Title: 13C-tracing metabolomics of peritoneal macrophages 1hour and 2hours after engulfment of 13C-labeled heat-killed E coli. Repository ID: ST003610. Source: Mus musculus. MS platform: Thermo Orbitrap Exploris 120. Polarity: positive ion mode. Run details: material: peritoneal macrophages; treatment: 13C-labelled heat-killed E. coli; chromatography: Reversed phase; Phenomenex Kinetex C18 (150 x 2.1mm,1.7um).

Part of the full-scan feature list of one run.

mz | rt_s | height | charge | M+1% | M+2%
176.055 | 44 | 7.9e4 | - | - | -
115.076 | 44 | 6.0e4 | - | - | -
774.025 | 44 | 5.7e4 | - | - | -
102.055 | 44 | 5.3e4 | - | - | -
220.954 | 44 | 5.2e4 | - | - | -
175.514 | 44 | 4.8e4 | - | - | -
127.075 | 44 | 4.5e4 | - | - | -
638.100 | 44 | 1.2e6 | 1 | 23 | -
235.092 | 44 | 9.5e5 | 1 | 10 | -
69.045 | 44 | 1.3e5 | - | - | -
170.096 | 44 | 1.0e5 | - | - | -
165.983 | 44 | 9.9e4 | - | - | -
210.009 | 44 | 7.6e4 | - | - | -
224.948 | 44 | 7.1e4 | - | - | -
177.087 | 44 | 6.8e4 | - | - | -
70.900 | 44 | 6.2e4 | - | - | -
109.522 | 44 | 6.0e4 | - | - | -
709.041 | 44 | 6.0e4 | - | - | -
161.064 | 44 | 5.4e4 | - | - | -
190.090 | 44 | 4.7e4 | - | - | -
344.014 | 44 | 9.4e5 | - | - | -
118.086 | 44 | 7.3e5 | - | - | -
123.055 | 44 | 7.3e5 | 1 | 7 | -
236.957 | 44 | 2.1e5 | - | - | -
166.026 | 44 | 1.8e5 | - | - | -
111.039 | 44 | 1.1e5 | - | - | -
151.035 | 44 | 9.6e4 | - | - | -
694.020 | 44 | 8.3e4 | - | - | -
83.060 | 44 | 6.9e4 | - | - | -
203.007 | 44 | 5.9e4 | - | - | -
140.988 | 44 | 5.5e4 | - | - | -
207.985 | 44 | 5.1e4 | - | - | -
476.953 | 44 | 5.1e4 | - | - | -
676.048 | 44 | 4.7e4 | - | - | -
182.985 | 45 | 3.2e5 | - | - | -
175.031 | 45 | 2.9e5 | - | - | -
488.999 | 45 | 1.2e5 | - | - | -
191.001 | 45 | 8.7e4 | - | - | -
636.105 | 45 | 8.3e4 | - | - | -
689.017 | 45 | 7.3e4 | - | - | -
